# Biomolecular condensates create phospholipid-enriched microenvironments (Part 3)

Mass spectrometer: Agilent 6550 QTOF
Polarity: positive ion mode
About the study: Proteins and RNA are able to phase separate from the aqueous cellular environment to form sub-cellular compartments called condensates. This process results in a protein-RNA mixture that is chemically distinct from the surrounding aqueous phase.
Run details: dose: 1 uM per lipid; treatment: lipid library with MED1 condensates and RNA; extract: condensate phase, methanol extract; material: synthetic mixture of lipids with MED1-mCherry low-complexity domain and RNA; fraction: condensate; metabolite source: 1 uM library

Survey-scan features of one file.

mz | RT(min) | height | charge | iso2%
282.229 | 12.25 | 1.1e4 | - | -
183.149 | 12.25 | 9.7e3 | - | -
621.394 | 12.26 | 1.2e4 | - | -
336.236 | 12.31 | 1.1e4 | - | -
213.158 | 12.41 | 1.1e4 | - | -
702.439 | 12.46 | 1.3e4 | - | -
643.407 | 12.51 | 1.3e4 | - | -
227.200 | 12.51 | 8.7e3 | - | -
269.247 | 12.54 | 8.3e3 | - | -
420.332 | 12.58 | 1.1e4 | - | -
209.190 | 12.61 | 1.1e4 | - | -
309.206 | 12.61 | 1.1e4 | - | -
170.082 | 12.63 | 1.1e4 | - | -
665.922 | 12.63 | 1.1e4 | - | -
922.010 | 12.66 | 9.9e3 | - | -
241.216 | 12.69 | 1.0e4 | - | -
665.421 | 12.71 | 1.5e4 | - | -
233.114 | 12.73 | 1.7e4 | - | -
157.108 | 12.78 | 3.0e4 | - | -
252.241 | 12.83 | 1.2e4 | - | -
171.125 | 12.84 | 3.7e4 | - | -
203.105 | 12.84 | 2.6e4 | - | -
901.237 | 12.89 | 8.7e3 | - | -
687.434 | 12.97 | 1.9e4 | 2 | -
269.139 | 13.04 | 1.1e4 | - | -
278.192 | 13.11 | 1.7e4 | - | -
922.010 | 13.12 | 9.5e3 | - | -
709.446 | 13.19 | 2.0e4 | 2 | -
291.266 | 13.19 | 1.2e4 | - | -
336.236 | 13.19 | 1.0e4 | - | -
199.108 | 13.26 | 1.5e4 | - | -
731.460 | 13.32 | 1.9e4 | - | -
731.961 | 13.42 | 1.5e4 | - | -
259.179 | 13.47 | 1.1e4 | - | -
269.139 | 13.49 | 1.1e4 | - | -
309.206 | 13.50 | 1.2e4 | - | -
138.091 | 13.54 | 1.4e4 | - | -
263.236 | 13.54 | 1.2e4 | - | -
753.974 | 13.57 | 1.4e4 | - | -
209.153 | 13.57 | 1.1e4 | - | -
753.472 | 13.62 | 1.8e4 | - | -
257.163 | 13.65 | 1.4e4 | - | -
138.091 | 13.75 | 1.1e4 | - | -
775.486 | 13.77 | 1.5e4 | 2 | -
309.206 | 13.79 | 1.3e4 | - | -
190.091 | 13.85 | 1.4e4 | - | -
279.205 | 14.03 | 1.3e4 | - | -
797.501 | 14.05 | 1.3e4 | - | -
343.111 | 14.05 | 1.2e4 | - | -
623.136 | 14.13 | 8.5e3 | - | -
450.307 | 14.15 | 3.5e4 | - | -
138.091 | 14.15 | 1.4e4 | - | -
449.147 | 14.17 | 2.7e4 | - | -
58.064 | 14.17 | 1.7e4 | - | -
249.221 | 14.17 | 9.0e3 | - | -
224.209 | 14.17 | 8.8e3 | - | -
112.087 | 14.18 | 3.5e4 | - | -
42.032 | 14.18 | 2.9e4 | - | -
449.276 | 14.18 | 1.7e4 | - | -
83.060 | 14.18 | 1.2e4 | - | -
819.513 | 14.18 | 1.0e4 | - | -
481.302 | 14.20 | 1.2e4 | - | -
365.255 | 14.23 | 3.7e4 | - | -
555.318 | 14.23 | 1.3e4 | - | -
922.010 | 14.23 | 1.0e4 | - | -
420.332 | 14.25 | 1.1e4 | - | -
235.170 | 14.27 | 1.7e4 | - | -
209.190 | 14.31 | 1.1e4 | - | -
269.139 | 14.38 | 1.3e4 | - | -
279.160 | 14.40 | 1.7e4 | - | -
263.236 | 14.40 | 1.2e4 | - | -
261.108 | 14.68 | 2.2e4 | - | -
147.113 | 14.76 | 2.5e4 | - | -
371.075 | 14.88 | 3.3e4 | - | -
161.096 | 15.04 | 1.4e4 | - | -
279.160 | 15.08 | 1.6e4 | - | -
235.170 | 15.13 | 1.6e4 | - | -
235.169 | 15.42 | 1.6e4 | - | -
306.130 | 15.74 | 2.9e4 | - | -
131.081 | 15.82 | 3.1e4 | - | -
119.082 | 15.90 | 3.3e4 | - | -
310.122 | 15.92 | 3.2e4 | - | -
238.116 | 15.92 | 2.9e4 | - | -
209.117 | 15.94 | 3.7e4 | - | -
323.135 | 16.14 | 3.1e4 | - | -
161.096 | 16.15 | 1.5e4 | - | -
161.096 | 16.32 | 1.4e4 | - | -
629.153 | 16.78 | 3.0e4 | - | -
227.160 | 16.86 | 6.7e3 | - | -
185.163 | 16.89 | 7.4e3 | - | -
367.172 | 16.93 | 6.4e3 | - | -
265.180 | 16.98 | 6.1e3 | - | -
265.253 | 17.00 | 6.1e3 | - | -
177.088 | 17.01 | 7.6e3 | - | -
213.186 | 17.01 | 5.8e3 | - | -
332.103 | 17.03 | 1.2e4 | - | -
407.073 | 17.03 | 9.2e3 | - | -
318.087 | 17.04 | 7.3e3 | - | -
215.128 | 17.04 | 5.5e3 | - | -
366.170 | 17.08 | 2.9e4 | - | -
